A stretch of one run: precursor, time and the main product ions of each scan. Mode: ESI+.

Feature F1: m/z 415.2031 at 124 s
mz_array = np.array([133.0810, 134.0895, 141.0514, 151.0978, 171.0614, 185.0799, 215.0908, 216.0975, 217.1108, 229.1031, 233.1055, 241.1049, 259.1181, 303.1423, 321.1541, 383.1921, 384.1870, 413.1689])
intensity_array = np.array([12, 13, 22, 27, 9, 44, 100, 20, 9, 13, 18, 11, 75, 12, 18, 70, 9, 9])

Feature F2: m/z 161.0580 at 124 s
mz_array = np.array([84.9574, 100.9900, 115.0814, 117.0370, 125.9868, 139.0506, 139.1648, 140.8671, 141.0165, 143.9953, 144.0195])
intensity_array = np.array([34, 9, 22, 33, 16, 100, 23, 5, 6, 31, 3])

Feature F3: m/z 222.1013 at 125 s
mz_array = np.array([90.9651, 127.0385, 139.0405, 154.9987, 158.8018, 182.9339, 182.9836, 183.0338, 184.9837, 202.9736])
intensity_array = np.array([100, 71, 56, 51, 14, 64, 60, 67, 56, 74])

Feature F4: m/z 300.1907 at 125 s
mz_array = np.array([89.0596, 133.0838, 177.1116, 283.1753, 284.1795])
intensity_array = np.array([5, 12, 7, 100, 12])

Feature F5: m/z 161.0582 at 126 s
mz_array = np.array([84.9587, 102.9651, 117.0375, 125.9861, 133.0717, 139.0540, 141.0518, 143.9971, 148.0515])
intensity_array = np.array([38, 26, 29, 12, 24, 100, 22, 48, 22])

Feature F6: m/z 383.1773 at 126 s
mz_array = np.array([127.0402, 129.0540, 141.0531, 153.0524, 171.0639, 172.0856, 185.0785, 195.1184, 215.0958, 227.0779, 255.0636, 259.1147, 268.8485, 277.1285, 279.1424, 354.9334, 365.1931, 381.1775])
intensity_array = np.array([30, 22, 29, 42, 55, 23, 100, 28, 81, 29, 26, 87, 26, 38, 33, 27, 22, 24])

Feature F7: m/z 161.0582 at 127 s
mz_array = np.array([84.9598, 113.9751, 117.0329, 118.9439, 125.0959, 125.9922, 126.0445, 139.0499, 141.0429, 143.0717, 143.9960, 145.0226, 146.0159, 148.0566, 157.0175])
intensity_array = np.array([11, 17, 19, 9, 14, 15, 17, 100, 14, 24, 53, 19, 14, 13, 12])

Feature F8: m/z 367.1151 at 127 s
mz_array = np.array([84.0849, 117.0906, 175.1307, 189.0453, 190.0481, 207.0539, 233.0709, 234.0719, 251.0813, 264.0835, 277.0954, 277.1250, 295.1088, 321.1206, 322.1224])
intensity_array = np.array([2, 2, 3, 7, 2, 7, 13, 2, 7, 3, 21, 2, 3, 100, 13])

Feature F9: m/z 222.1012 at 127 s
mz_array = np.array([89.0597, 99.9478, 133.0961, 141.9551, 148.9747, 182.9845, 203.9738])
intensity_array = np.array([100, 87, 71, 70, 45, 72, 70])

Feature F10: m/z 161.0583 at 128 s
mz_array = np.array([84.9569, 113.0353, 117.0340, 125.9827, 126.0454, 130.9673, 131.9790, 138.0417, 139.0505, 139.0778, 143.9972, 145.0171, 148.0553, 152.0582, 157.0114])
intensity_array = np.array([27, 23, 12, 39, 52, 14, 17, 14, 100, 4, 15, 22, 36, 10, 16])

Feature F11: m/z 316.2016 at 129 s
mz_array = np.array([102.0938, 105.0325, 123.1140, 128.1051, 133.0735, 140.1032, 149.0561, 150.0626, 185.0403, 185.9038, 199.1449, 246.0617, 261.1348, 265.8757, 280.1997, 298.2024])
intensity_array = np.array([100, 7, 76, 44, 46, 69, 36, 41, 48, 64, 36, 42, 75, 33, 80, 16])

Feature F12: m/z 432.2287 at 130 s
mz_array = np.array([109.0290, 151.0989, 171.0648, 177.1134, 185.1311, 197.0872, 215.0884, 259.1161, 275.1718, 296.8893, 324.0379, 331.2138, 347.1661, 365.1829, 383.1906, 388.9002, 412.3630, 415.2133])
intensity_array = np.array([29, 74, 74, 47, 31, 45, 100, 33, 32, 35, 29, 30, 40, 50, 97, 36, 43, 42])

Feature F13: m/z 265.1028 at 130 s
mz_array = np.array([123.1145, 125.0331, 145.0118, 147.0520, 150.8505, 153.0465, 160.0536, 175.0608, 182.0667, 189.1229, 190.0717, 197.0738, 207.0508, 225.0578, 236.0720, 242.8747, 249.0236, 256.1102])
intensity_array = np.array([31, 45, 34, 39, 19, 35, 52, 100, 29, 13, 30, 44, 27, 43, 43, 27, 32, 47])

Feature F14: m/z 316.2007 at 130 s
mz_array = np.array([101.0192, 102.0906, 123.1203, 140.0678, 167.0422, 167.0831, 168.1471, 189.0980, 196.0963, 199.1760, 218.1302, 226.1350, 227.1065, 252.0092, 265.0878, 269.0533])
intensity_array = np.array([15, 100, 40, 4, 20, 3, 16, 4, 15, 28, 13, 11, 7, 15, 8, 17])

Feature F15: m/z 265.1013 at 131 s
mz_array = np.array([108.0376, 132.0380, 138.0454, 145.0219, 148.0569, 168.0549, 176.9082, 181.0624, 189.0645, 190.0600, 192.0259, 199.0932, 212.0793, 214.0820, 233.0670, 247.1629, 249.2052, 253.1653])
intensity_array = np.array([77, 62, 86, 55, 54, 56, 58, 71, 81, 100, 65, 77, 88, 58, 94, 55, 71, 60])

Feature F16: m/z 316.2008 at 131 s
mz_array = np.array([102.0867, 102.0948, 102.1129, 133.0663, 149.0610, 199.0356, 202.9363, 203.0773, 209.0274, 242.1834, 256.1040, 259.0440, 278.9032, 279.9072, 298.1917, 305.9308, 314.1653, 314.2090])
intensity_array = np.array([55, 75, 66, 52, 73, 51, 31, 75, 56, 77, 51, 40, 56, 50, 92, 100, 49, 43])

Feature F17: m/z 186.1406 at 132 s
mz_array = np.array([95.0844, 96.0840, 113.0931, 123.0769, 124.0801, 153.0608, 165.0903, 169.1175, 170.1220])
intensity_array = np.array([96, 41, 21, 100, 38, 25, 44, 45, 48])

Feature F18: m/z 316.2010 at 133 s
mz_array = np.array([102.0896, 123.1244, 124.1213, 129.1102, 149.0588, 184.1650, 184.1928, 197.1877, 209.0707, 227.0861, 254.0998, 269.9189, 277.0842, 278.0320, 289.1494, 297.1382, 312.9320, 314.1694])
intensity_array = np.array([100, 29, 30, 25, 27, 26, 23, 28, 21, 22, 37, 47, 21, 32, 24, 21, 29, 22])

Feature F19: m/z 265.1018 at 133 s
mz_array = np.array([130.0480, 139.0503, 151.0322, 159.0765, 163.0237, 168.0551, 175.0601, 182.0695, 185.0950, 189.0461, 190.0659, 207.0242, 207.0580, 212.0834, 233.0653, 234.0900, 247.9985, 249.0606])
intensity_array = np.array([47, 34, 47, 51, 38, 100, 60, 52, 47, 81, 53, 45, 42, 59, 68, 51, 31, 48])

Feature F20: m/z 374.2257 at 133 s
mz_array = np.array([133.0834, 207.0583, 207.1229, 219.1268, 229.1659, 285.1072, 294.1572, 303.0800, 303.1803, 320.8716, 336.1708, 336.9911, 337.8995, 357.2110, 357.2936, 358.2155, 359.2239, 374.2285])
intensity_array = np.array([16, 7, 9, 5, 8, 5, 10, 8, 8, 8, 7, 10, 5, 100, 7, 7, 11, 11])

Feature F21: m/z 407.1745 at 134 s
mz_array = np.array([95.0851, 159.0959, 220.2269, 249.0984, 311.9765, 368.8792, 375.1649, 375.2690, 381.9836, 401.4812])
intensity_array = np.array([26, 35, 31, 42, 32, 17, 100, 23, 32, 8])

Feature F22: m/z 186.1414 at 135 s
mz_array = np.array([84.9582, 95.0838, 123.0782, 125.0569, 125.9828, 148.9464, 153.0587, 162.0060, 166.9843, 169.1273])
intensity_array = np.array([48, 100, 94, 28, 17, 19, 11, 65, 24, 47])

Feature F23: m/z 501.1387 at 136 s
mz_array = np.array([116.9868, 177.0354, 185.0790, 186.0923, 196.0713, 217.0324, 223.0548, 227.0460, 236.0721, 268.0614, 277.0781, 320.8053, 397.0036, 454.1713, 483.2066, 498.2027, 498.6672, 499.2086])
intensity_array = np.array([29, 26, 78, 26, 28, 26, 44, 26, 24, 26, 27, 31, 33, 28, 100, 37, 34, 53])

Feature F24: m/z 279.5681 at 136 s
mz_array = np.array([97.1053, 101.0192, 125.1277, 145.0143, 161.1356, 166.0200, 167.0022, 185.0799, 197.0701, 209.0034, 215.0102, 223.1413, 236.9586, 249.1010, 251.0788, 259.0666, 268.0717, 269.0696])
intensity_array = np.array([19, 23, 19, 24, 19, 19, 23, 54, 19, 25, 25, 25, 20, 85, 22, 54, 100, 21])

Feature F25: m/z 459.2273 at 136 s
mz_array = np.array([133.0862, 141.0526, 151.0955, 153.0533, 171.0648, 185.0800, 195.1221, 197.0797, 215.0910, 216.0932, 229.1055, 241.1062, 259.1171, 260.1191, 303.1440, 304.1464, 427.2169, 428.2193])
intensity_array = np.array([16, 9, 11, 28, 18, 12, 16, 9, 41, 6, 17, 7, 100, 14, 55, 12, 37, 8])

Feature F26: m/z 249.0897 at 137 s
mz_array = np.array([140.0439, 145.0175, 147.0453, 153.0459, 163.0265, 168.0514, 180.0551, 181.0362, 187.0253, 187.0585, 189.0436, 191.0228, 196.0706, 202.0671, 207.0530, 225.0616, 227.0832, 233.0838])
intensity_array = np.array([6, 9, 8, 11, 10, 14, 10, 6, 8, 7, 20, 7, 9, 11, 21, 6, 23, 100])

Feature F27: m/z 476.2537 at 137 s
mz_array = np.array([97.0278, 133.0845, 151.0954, 153.0543, 171.0654, 185.0807, 195.1217, 215.0910, 229.1072, 249.0991, 259.1160, 260.1176, 303.1418, 304.1437, 321.1505, 365.1781, 427.2171, 428.2212])
intensity_array = np.array([10, 22, 16, 12, 19, 13, 27, 23, 10, 80, 84, 16, 65, 15, 14, 14, 100, 25])

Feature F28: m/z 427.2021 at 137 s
mz_array = np.array([133.0834, 141.0514, 143.0715, 151.0966, 153.0548, 154.0548, 171.0630, 182.0399, 185.0804, 193.1046, 195.1223, 215.0902, 249.1056, 259.1177, 260.1204, 291.1685, 303.1432, 304.1455])
intensity_array = np.array([12, 15, 9, 10, 52, 16, 16, 10, 18, 9, 30, 54, 16, 100, 21, 9, 36, 21])

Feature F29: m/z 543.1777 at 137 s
mz_array = np.array([153.0576, 215.0275, 233.0771, 273.0606, 277.0564, 347.0981, 361.1318, 366.1226, 391.1251, 409.1354, 453.1648, 482.2318, 497.1885, 497.2718, 498.1941, 499.1863, 500.2020, 500.9537])
intensity_array = np.array([2, 3, 2, 4, 6, 12, 2, 3, 6, 5, 8, 3, 100, 3, 18, 4, 3, 2])

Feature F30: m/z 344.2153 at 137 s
mz_array = np.array([89.0580, 133.0850, 177.1105, 221.1353, 239.1489, 327.2011, 328.2049])
intensity_array = np.array([6, 14, 7, 2, 2, 100, 15])

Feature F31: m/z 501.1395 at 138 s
mz_array = np.array([99.0310, 133.0517, 183.0591, 193.0631, 249.0959, 254.0799, 314.0741, 317.0833, 337.0459, 368.1583, 376.7278, 377.1187, 385.1094, 451.1819, 472.0055, 475.5154, 483.2065, 499.1422])
intensity_array = np.array([31, 29, 33, 30, 25, 28, 30, 40, 28, 29, 24, 26, 36, 56, 28, 30, 100, 26])

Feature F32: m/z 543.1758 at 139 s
mz_array = np.array([159.0029, 207.0530, 233.0677, 251.0794, 266.8471, 336.1078, 352.8788, 409.1408, 413.1004, 422.8173, 453.1661, 497.1876, 497.2547, 498.1474, 498.1969, 498.9994, 499.1727, 501.8674])
intensity_array = np.array([4, 3, 4, 7, 4, 4, 4, 7, 4, 3, 11, 100, 5, 6, 26, 3, 5, 4])

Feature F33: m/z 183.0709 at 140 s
mz_array = np.array([117.0409, 118.9997, 128.9810, 136.9999, 139.0551, 140.1187, 141.9555, 142.0108, 145.0335, 148.0524, 159.9694, 160.0014, 161.0648, 162.0659, 163.0267, 163.9608, 166.9863, 177.9819])
intensity_array = np.array([9, 8, 9, 7, 17, 8, 10, 3, 7, 5, 50, 8, 100, 9, 7, 7, 6, 13])

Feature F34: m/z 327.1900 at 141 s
mz_array = np.array([89.0596, 90.0614, 92.0749, 133.0837, 134.0877, 177.1119, 177.1409, 178.1107, 205.0385, 221.1394, 239.1481, 241.1089, 263.1391, 265.1543, 266.1591, 283.1755, 297.8860, 308.9074])
intensity_array = np.array([50, 9, 9, 100, 12, 74, 8, 20, 7, 15, 8, 8, 7, 7, 7, 31, 7, 7])

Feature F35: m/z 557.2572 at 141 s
mz_array = np.array([178.9967, 205.0166, 233.0663, 263.1205, 285.0551, 289.1508, 290.0966, 303.1458, 315.0580, 354.0669, 368.0021, 434.9740, 445.0032, 451.9807, 452.4764, 513.1609, 555.2640, 555.6333])
intensity_array = np.array([20, 30, 19, 24, 22, 21, 19, 35, 30, 27, 22, 23, 29, 20, 21, 33, 100, 24])

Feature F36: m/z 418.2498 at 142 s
mz_array = np.array([93.0657, 101.0559, 133.0826, 133.1207, 145.0834, 177.1121, 189.1096, 205.1451, 215.1304, 233.1361, 251.0968, 272.9159, 322.0742, 347.0122, 394.0406, 401.2377, 402.2390, 403.2449])
intensity_array = np.array([4, 4, 10, 3, 10, 3, 9, 3, 4, 3, 3, 3, 4, 5, 4, 100, 17, 3])

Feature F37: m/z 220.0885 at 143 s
mz_array = np.array([112.9907, 152.0601, 167.0646, 177.0811, 198.0818, 209.2316])
intensity_array = np.array([44, 59, 65, 55, 100, 29])

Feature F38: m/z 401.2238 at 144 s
mz_array = np.array([121.0830, 131.0729, 133.0844, 135.1000, 146.0865, 164.0846, 177.1138, 189.1118, 195.1270, 196.1261, 239.1495, 241.0112, 271.1143, 273.1025, 295.1765, 299.0865, 312.0599, 320.0626])
intensity_array = np.array([59, 72, 50, 44, 43, 55, 51, 100, 46, 42, 42, 53, 98, 48, 55, 49, 58, 46])

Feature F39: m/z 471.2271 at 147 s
mz_array = np.array([133.0840, 141.0499, 151.0982, 153.0535, 171.0654, 185.0814, 195.1219, 215.0905, 229.1082, 241.1054, 258.0772, 259.1165, 261.1304, 303.1420, 347.1681, 376.1431, 391.1957, 468.2461])
intensity_array = np.array([13, 16, 22, 56, 30, 22, 40, 62, 14, 41, 12, 100, 20, 76, 71, 15, 20, 17])

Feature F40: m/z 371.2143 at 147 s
mz_array = np.array([89.0583, 107.0718, 131.0683, 133.0855, 134.0878, 177.1113, 177.1630, 178.1162, 221.1390, 222.1421, 239.1475, 265.1649, 283.1713, 327.2015, 328.1988, 353.2159])
intensity_array = np.array([44, 5, 2, 100, 8, 68, 3, 4, 11, 5, 9, 3, 11, 11, 2, 3])

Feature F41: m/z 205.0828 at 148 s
mz_array = np.array([126.0389, 139.0501, 145.0141, 161.0653, 170.9616, 174.0741, 183.0334, 183.0767, 184.0807, 186.0769, 189.0413, 195.0471])
intensity_array = np.array([4, 18, 3, 50, 3, 10, 3, 100, 6, 4, 10, 4])

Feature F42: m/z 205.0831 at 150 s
mz_array = np.array([139.0583, 164.9951, 174.0702, 188.9833])
intensity_array = np.array([100, 29, 87, 67])

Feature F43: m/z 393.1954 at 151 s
mz_array = np.array([85.0287, 131.0880, 133.0825, 153.0355, 167.0297, 171.0632, 189.0398, 195.1010, 208.1275, 221.9344, 293.1216, 311.0200, 312.0905, 332.2416, 387.9452, 391.1482, 391.1929, 391.2564])
intensity_array = np.array([47, 41, 36, 34, 43, 31, 32, 38, 31, 40, 68, 35, 39, 18, 61, 25, 100, 34])

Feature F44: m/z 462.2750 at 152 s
mz_array = np.array([133.0864, 139.1069, 176.1008, 177.1099, 189.1008, 198.0567, 239.1495, 244.1304, 251.1494, 271.1126, 283.1610, 293.1250, 295.1812, 391.0937, 413.2473, 445.2653, 446.2668, 447.2698])
intensity_array = np.array([15, 4, 3, 13, 5, 5, 9, 5, 4, 4, 6, 6, 4, 4, 3, 100, 15, 4])

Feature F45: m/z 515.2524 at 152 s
mz_array = np.array([133.0846, 153.0539, 195.1219, 197.0809, 215.0906, 217.1061, 239.1470, 241.1127, 242.1098, 259.1160, 285.1332, 293.1238, 303.1439, 304.1481, 347.1711, 348.1780, 391.1925, 392.2020])
intensity_array = np.array([33, 27, 25, 26, 43, 10, 18, 17, 17, 68, 14, 46, 100, 11, 72, 17, 35, 28])

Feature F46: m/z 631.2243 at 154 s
mz_array = np.array([189.0405, 201.0416, 207.0648, 231.0450, 233.0685, 251.0821, 277.0999, 315.0793, 331.1116, 440.2171, 453.1602, 497.1883, 541.2156, 585.2443, 586.2481, 587.2458, 615.2883, 629.2809])
intensity_array = np.array([3, 2, 2, 3, 5, 4, 3, 3, 3, 2, 2, 4, 4, 100, 25, 3, 3, 15])

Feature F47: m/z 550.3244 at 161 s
mz_array = np.array([89.0598, 97.0260, 101.0578, 133.0845, 145.0852, 177.1124, 195.1233, 207.1246, 239.1477, 315.1351, 337.1563, 445.2584, 461.7618, 481.2625, 482.2793, 533.3170, 534.3184, 535.3248])
intensity_array = np.array([4, 3, 3, 19, 3, 9, 3, 4, 3, 3, 3, 3, 2, 7, 3, 100, 31, 5])

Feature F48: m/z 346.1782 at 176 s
mz_array = np.array([89.0577, 127.0382, 133.0849, 134.0901, 135.0392, 151.0941, 153.0594, 166.0857, 177.1138, 195.1205, 205.1015, 239.1452, 241.1062, 262.1406, 285.1168, 317.1572, 327.2008, 344.1521])
intensity_array = np.array([61, 28, 100, 29, 43, 54, 30, 30, 46, 54, 26, 59, 31, 26, 40, 43, 43, 62])

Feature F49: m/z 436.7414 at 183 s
mz_array = np.array([89.0365, 108.9989, 133.0496, 153.0145, 173.0322, 195.0708, 217.0462, 239.0879, 261.0621, 283.1015, 285.0567, 305.0782, 327.1144, 339.0853, 349.0928, 393.1049, 423.1105, 435.1088])
intensity_array = np.array([28, 51, 75, 87, 26, 85, 47, 37, 100, 62, 29, 97, 29, 25, 74, 60, 24, 48])

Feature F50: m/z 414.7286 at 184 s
mz_array = np.array([89.0357, 108.9990, 133.0504, 151.0550, 153.0155, 173.0329, 195.0697, 217.0470, 239.0849, 241.0457, 261.0682, 283.0998, 303.0616, 305.0785, 349.0931, 373.0862, 391.0887, 413.1044])
intensity_array = np.array([26, 67, 61, 47, 100, 61, 99, 46, 89, 52, 52, 33, 29, 86, 31, 24, 33, 30])

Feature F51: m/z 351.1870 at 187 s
mz_array = np.array([89.0615, 90.0623, 133.0692, 133.0860, 166.0863, 177.1187, 188.1028, 205.0942, 207.0569, 223.0631, 255.1405, 317.1338, 319.0890, 320.8808, 328.1010, 331.0433, 335.1080, 351.1878])
intensity_array = np.array([100, 27, 29, 67, 57, 27, 28, 38, 29, 29, 32, 30, 37, 28, 33, 28, 28, 41])

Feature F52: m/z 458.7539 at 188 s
mz_array = np.array([109.0281, 133.0848, 151.0985, 153.0520, 168.1218, 173.0783, 195.1223, 217.1043, 239.1471, 241.1072, 261.1306, 283.1743, 285.1320, 305.1559, 349.1779, 391.1963, 393.2091, 435.2221])
intensity_array = np.array([28, 52, 32, 42, 34, 50, 73, 94, 54, 29, 100, 55, 29, 71, 76, 51, 37, 45])

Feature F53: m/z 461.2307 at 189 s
mz_array = np.array([109.0289, 133.0876, 153.0514, 173.0772, 195.1230, 217.1049, 239.1490, 241.1080, 261.1312, 283.1730, 305.1570, 306.1615, 329.1606, 349.1834, 393.2082, 435.2213, 437.2392, 457.2054])
intensity_array = np.array([32, 36, 19, 40, 35, 56, 23, 20, 74, 23, 100, 23, 26, 46, 35, 24, 18, 17])

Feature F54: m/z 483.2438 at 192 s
mz_array = np.array([109.0266, 133.0840, 151.0949, 153.0547, 173.0788, 195.1198, 217.1042, 239.1489, 241.1093, 261.1300, 305.1564, 329.1595, 349.1838, 393.2076, 435.2293, 437.2345, 479.2474, 480.2594])
intensity_array = np.array([16, 64, 20, 30, 63, 19, 48, 29, 17, 100, 78, 24, 74, 37, 18, 31, 34, 17])

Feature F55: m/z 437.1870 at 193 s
mz_array = np.array([95.0860, 163.0323, 189.0377, 207.0530, 233.0676, 251.0817, 259.0883, 277.0958, 278.0941, 326.1486, 370.1709, 392.1850, 403.2050, 403.7151, 406.7132, 414.2009, 414.7017, 415.2072])
intensity_array = np.array([7, 7, 11, 40, 9, 19, 7, 34, 6, 8, 9, 9, 51, 29, 8, 100, 51, 20])

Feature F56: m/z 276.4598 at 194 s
mz_array = np.array([107.0487, 112.9920, 133.0601, 169.0520, 174.0772, 183.0764, 189.0460, 193.0515, 203.1054, 205.0938, 218.9261, 218.9472, 234.9523, 251.0817, 257.2399, 262.1260, 271.1324, 274.9302])
intensity_array = np.array([33, 45, 41, 55, 54, 38, 100, 39, 27, 48, 45, 41, 28, 66, 31, 99, 38, 38])

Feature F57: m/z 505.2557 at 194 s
mz_array = np.array([89.0589, 109.0264, 133.0858, 153.0541, 173.0774, 195.1208, 217.1054, 239.1490, 241.1078, 261.1304, 285.1314, 305.1559, 349.1814, 361.1862, 393.2092, 435.2215, 479.2529, 481.2574])
intensity_array = np.array([30, 27, 47, 34, 35, 22, 75, 24, 27, 82, 20, 100, 68, 26, 46, 16, 23, 18])

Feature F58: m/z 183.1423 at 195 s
mz_array = np.array([85.0293, 88.9510, 100.0727, 123.0442, 125.1618, 141.9560, 156.1380, 157.1393, 159.9699, 165.0143])
intensity_array = np.array([11, 7, 8, 8, 3, 11, 100, 7, 11, 8])

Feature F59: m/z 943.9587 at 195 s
mz_array = np.array([109.0258, 125.0931, 283.1703, 303.1395, 347.1619, 425.7214, 435.2151, 583.2651, 613.2169, 648.3638, 687.0410, 764.3929, 770.1184, 818.4445, 823.4606, 826.8617, 918.2351, 941.8544])
intensity_array = np.array([78, 83, 86, 70, 77, 97, 100, 68, 94, 83, 84, 93, 64, 77, 77, 82, 81, 67])

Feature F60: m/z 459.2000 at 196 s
mz_array = np.array([189.0419, 207.0557, 233.0682, 251.0783, 277.0947, 321.1208, 348.1593, 370.1756, 392.1915, 392.6777, 414.2015, 425.2192, 425.7210, 426.2239, 428.2286, 436.2128, 436.7148, 437.2165])
intensity_array = np.array([18, 20, 24, 24, 20, 7, 6, 11, 8, 6, 8, 52, 24, 5, 10, 100, 35, 10])

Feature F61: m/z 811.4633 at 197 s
mz_array = np.array([133.0836, 177.1115, 215.0806, 219.1248, 260.9980, 265.1617, 329.0544, 355.2293, 441.2769, 523.6636, 526.7900, 546.1354, 546.2513, 546.6342, 549.4561, 585.4963, 633.9506, 745.8333])
intensity_array = np.array([100, 96, 37, 65, 39, 42, 45, 41, 53, 41, 37, 70, 52, 41, 37, 58, 40, 41])

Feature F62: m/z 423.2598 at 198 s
mz_array = np.array([89.0580, 89.0910, 133.0838, 177.1086, 183.1202, 189.0483, 197.1084, 218.0711, 221.1382, 232.1298, 261.1317, 283.1764, 347.1547, 381.1894, 403.2180, 403.9120, 406.2391, 417.2455])
intensity_array = np.array([30, 31, 100, 32, 21, 27, 22, 21, 22, 35, 22, 34, 28, 29, 23, 26, 69, 73])

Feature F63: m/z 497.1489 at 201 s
mz_array = np.array([142.0950, 151.0394, 152.0427, 185.0779, 187.0869, 197.0532, 207.0525, 233.0707, 251.0759, 313.0888, 333.1178, 345.3206, 423.0233, 446.1434, 469.2469, 472.2494, 472.7517, 480.2287])
intensity_array = np.array([10, 60, 30, 13, 10, 12, 9, 9, 14, 24, 14, 10, 11, 9, 100, 10, 11, 16])

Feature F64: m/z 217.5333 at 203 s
mz_array = np.array([119.0839, 151.0366, 152.0457, 170.0518, 183.0171, 184.0034, 197.0237, 198.1497, 200.2277, 206.0303, 206.9918, 215.0461])
intensity_array = np.array([5, 100, 5, 7, 7, 5, 8, 6, 6, 30, 8, 6])

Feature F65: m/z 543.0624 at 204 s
mz_array = np.array([118.0838, 125.0808, 217.8830, 225.0137, 243.0169, 261.0262, 262.0263, 268.9531, 331.0421, 337.9745, 349.0643, 350.0567, 367.0729, 393.0492, 396.4377, 413.0559, 485.1535, 507.4995])
intensity_array = np.array([21, 32, 27, 34, 41, 100, 22, 24, 23, 21, 62, 30, 56, 39, 24, 21, 22, 23])

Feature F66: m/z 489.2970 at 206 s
mz_array = np.array([89.0579, 109.0589, 133.0860, 175.0935, 177.1131, 201.0911, 221.1390, 262.1242, 265.1783, 293.8915, 311.0775, 334.0675, 392.8105, 444.3008, 462.2536, 473.3013, 480.8274, 483.2841])
intensity_array = np.array([100, 21, 24, 30, 34, 18, 35, 23, 21, 21, 21, 19, 17, 19, 18, 18, 24, 25])

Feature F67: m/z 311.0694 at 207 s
mz_array = np.array([108.0427, 113.0676, 151.0768, 154.0598, 155.0722, 156.0109, 156.0756, 157.0136, 157.0814, 173.0560, 218.0224, 229.0718, 230.0758, 236.0348, 245.1021, 246.1052, 308.9017])
intensity_array = np.array([23, 3, 4, 12, 6, 79, 100, 5, 10, 10, 22, 6, 4, 6, 52, 10, 6])

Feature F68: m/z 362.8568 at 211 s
mz_array = np.array([89.0591, 102.0661, 107.0670, 114.0477, 133.0853, 134.0872, 152.0627, 177.1108, 189.0409, 196.0837, 218.0962, 251.0800, 262.1274, 277.0902, 283.1722, 328.2137, 353.8888, 359.1781])
intensity_array = np.array([62, 11, 10, 11, 100, 10, 11, 75, 10, 12, 11, 12, 10, 13, 19, 12, 16, 10])

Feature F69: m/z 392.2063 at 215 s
mz_array = np.array([89.0589, 102.0666, 107.0682, 133.0853, 134.0885, 164.1053, 177.1109, 199.1215, 219.1150, 221.1363, 233.0674, 243.1503, 251.0824, 262.1244, 265.1628, 277.0906, 283.1740, 327.1993])
intensity_array = np.array([69, 17, 9, 100, 9, 6, 69, 9, 6, 18, 9, 6, 9, 7, 7, 7, 33, 11])

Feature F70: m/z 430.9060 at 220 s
mz_array = np.array([89.0582, 90.0608, 102.0683, 107.0676, 124.0833, 133.0844, 144.0766, 155.0988, 166.0928, 177.1118, 188.1015, 221.1402, 265.1645, 277.1064, 283.1751, 327.2023, 371.2287, 397.2422])
intensity_array = np.array([69, 6, 8, 6, 9, 100, 10, 15, 11, 58, 6, 11, 5, 5, 11, 12, 7, 6])

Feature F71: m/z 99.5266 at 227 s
mz_array = np.array([80.9928, 82.9572, 87.0013, 88.0206, 97.0271])
intensity_array = np.array([42, 24, 54, 100, 39])

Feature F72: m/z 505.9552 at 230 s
mz_array = np.array([89.0618, 102.0653, 107.0697, 117.0908, 133.0841, 133.1092, 146.0303, 177.1064, 205.1732, 219.1237, 283.1644, 287.1711, 327.1986, 390.8702, 411.8165, 411.9502, 477.1671, 498.4894])
intensity_array = np.array([76, 42, 41, 68, 78, 40, 40, 100, 43, 37, 50, 39, 48, 37, 38, 49, 39, 37])

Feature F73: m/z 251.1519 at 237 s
mz_array = np.array([111.0407, 133.9783, 210.9328, 214.9181, 216.9362, 217.0816, 227.9595, 229.9886, 234.9491])
intensity_array = np.array([26, 22, 12, 18, 31, 36, 30, 27, 100])

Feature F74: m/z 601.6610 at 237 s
mz_array = np.array([87.0427, 89.0618, 133.0847, 144.0767, 175.0930, 177.1106, 217.1024, 221.1342, 232.1595, 287.1807, 290.0581, 302.1338, 315.1944, 389.3840, 567.3039, 579.2237, 599.6569, 601.6635])
intensity_array = np.array([20, 27, 100, 23, 26, 74, 23, 27, 20, 29, 20, 22, 23, 20, 31, 21, 21, 41])

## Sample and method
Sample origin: Homo sapiens
Acquired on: maXis
Clinical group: healthy
Material: facial skin swab
Method: C18 reverse phase, ESI positive, maXis
Extract: ethanol-water 1:1
Study: Shiseido skin samples
